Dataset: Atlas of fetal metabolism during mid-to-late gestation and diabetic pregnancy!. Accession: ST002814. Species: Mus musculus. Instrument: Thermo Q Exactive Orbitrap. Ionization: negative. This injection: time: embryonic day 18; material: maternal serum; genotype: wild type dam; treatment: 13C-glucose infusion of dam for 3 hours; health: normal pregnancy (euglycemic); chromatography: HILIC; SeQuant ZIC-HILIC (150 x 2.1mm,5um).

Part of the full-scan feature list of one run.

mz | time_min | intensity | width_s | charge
416.840 | 16.16 | 1.3e5 | 21 | -
350.869 | 16.16 | 1.3e5 | 28 | -
448.835 | 16.16 | 5.6e4 | 17 | -
335.881 | 16.16 | 5.5e4 | 14 | -
388.863 | 16.16 | 5.2e4 | 10 | -
370.871 | 16.16 | 4.8e4 | 24 | -
436.843 | 16.16 | 4.8e4 | 24 | -
421.848 | 16.16 | 4.8e4 | 10 | -
368.866 | 16.16 | 4.2e4 | 17 | -
474.831 | 16.16 | 4.1e4 | 14 | -
318.887 | 16.16 | 3.9e4 | 14 | -
434.853 | 16.16 | 3.6e4 | 14 | -
500.822 | 16.16 | 2.8e4 | 14 | -
450.828 | 16.16 | 2.2e4 | 17 | -
611.953 | 16.16 | 1.8e4 | 17 | -
304.900 | 16.16 | 1.5e4 | 32 | -
373.883 | 16.22 | 9.4e4 | 20 | -
417.860 | 16.22 | 6.9e4 | 17 | -
384.874 | 16.22 | 6.8e4 | 13 | -
91.020 | 16.22 | 5.4e4 | 394 | -
478.855 | 16.22 | 4.1e4 | 24 | -
320.901 | 16.22 | 3.8e4 | 13 | -
101.979 | 16.22 | 3.0e4 | 24 | -
432.856 | 16.22 | 2.9e4 | 17 | -
562.795 | 16.22 | 2.7e4 | 14 | -
353.887 | 16.22 | 2.7e4 | 13 | -
210.079 | 16.22 | 2.4e4 | 14 | -
461.837 | 16.22 | 2.3e4 | 13 | -
566.803 | 16.22 | 1.8e4 | 14 | -
589.909 | 16.22 | 1.7e4 | 14 | -
178.961 | 16.22 | 1.5e4 | 45 | -
419.865 | 16.27 | 6.7e4 | 20 | -
366.884 | 16.27 | 6.2e4 | 20 | -
558.814 | 16.27 | 5.2e4 | 17 | -
673.763 | 16.27 | 3.9e4 | 17 | -
472.847 | 16.27 | 3.8e4 | 14 | -
640.775 | 16.27 | 3.2e4 | 13 | -
406.869 | 16.27 | 3.1e4 | 24 | -
154.086 | 16.27 | 2.7e4 | 387 | -
243.979 | 16.27 | 2.2e4 | 126 | -
182.996 | 16.33 | 4.0e4 | 56 | -
591.799 | 16.33 | 3.9e4 | 13 | -
184.893 | 16.33 | 3.2e4 | 115 | -
664.778 | 16.33 | 2.9e4 | 13 | -
767.410 | 16.39 | 1.1e5 | 20 | -
100.994 | 16.44 | 3.2e5 | 13 | -
82.973 | 16.44 | 2.6e5 | 13 | -
683.436 | 16.44 | 2.0e5 | 26 | -
983.667 | 16.44 | 1.3e5 | 26 | -
838.054 | 16.44 | 1.3e5 | 23 | -
873.375 | 16.44 | 1.2e5 | 16 | -
895.364 | 16.44 | 1.1e5 | 20 | -
100.978 | 16.44 | 1.0e5 | 10 | -
860.042 | 16.44 | 9.9e4 | 23 | -
739.756 | 16.44 | 6.5e4 | 13 | -
122.950 | 16.50 | 3.9e5 | 10 | -
100.972 | 16.50 | 2.7e5 | 16 | -
200.956 | 16.50 | 2.6e5 | 23 | -
897.701 | 16.50 | 1.7e5 | 29 | -
134.984 | 16.50 | 1.4e5 | 49 | -
732.090 | 16.50 | 1.4e5 | 26 | -
100.991 | 16.50 | 1.2e5 | 25 | -
160.963 | 16.50 | 8.7e4 | 20 | -
256.235 | 16.50 | 5.7e4 | 397 | -
164.954 | 16.50 | 4.8e4 | 16 | -
228.896 | 16.55 | 4.8e5 | 16 | -
100.981 | 16.55 | 3.0e5 | 32 | -
166.981 | 16.55 | 2.3e5 | 35 | -
166.934 | 16.55 | 2.2e5 | 16 | -
791.736 | 16.55 | 2.2e5 | 29 | -
266.928 | 16.55 | 2.1e5 | 32 | -
122.974 | 16.55 | 1.8e5 | 25 | -
754.078 | 16.55 | 1.7e5 | 26 | -
140.960 | 16.55 | 1.6e5 | 16 | -
292.907 | 16.55 | 9.5e4 | 13 | -
182.937 | 16.55 | 9.3e4 | 26 | -
966.006 | 16.55 | 8.4e4 | 16 | -
855.722 | 16.55 | 6.9e4 | 20 | -
115.038 | 16.55 | 5.7e4 | 400 | -
228.841 | 16.60 | 4.9e5 | 22 | -
147.961 | 16.60 | 4.8e5 | 28 | -
100.958 | 16.60 | 4.5e5 | 28 | -
100.974 | 16.60 | 3.4e5 | 26 | -
294.851 | 16.60 | 2.3e5 | 13 | -
166.900 | 16.60 | 2.2e5 | 28 | -
332.899 | 16.60 | 1.8e5 | 22 | -
180.959 | 16.60 | 1.8e5 | 22 | -
162.937 | 16.60 | 1.7e5 | 16 | -
877.703 | 16.60 | 1.7e5 | 26 | -
334.833 | 16.60 | 1.7e5 | 13 | -
228.977 | 16.60 | 1.6e5 | 22 | -
206.871 | 16.60 | 1.6e5 | 19 | -
140.971 | 16.60 | 1.5e5 | 32 | -
168.971 | 16.60 | 1.3e5 | 28 | -
188.952 | 16.60 | 1.2e5 | 28 | -
162.904 | 16.60 | 1.2e5 | 19 | -
261.917 | 16.60 | 1.2e5 | 16 | -
537.830 | 16.60 | 1.2e5 | 16 | -
813.731 | 16.60 | 1.2e5 | 23 | -
184.975 | 16.60 | 1.2e5 | 28 | -
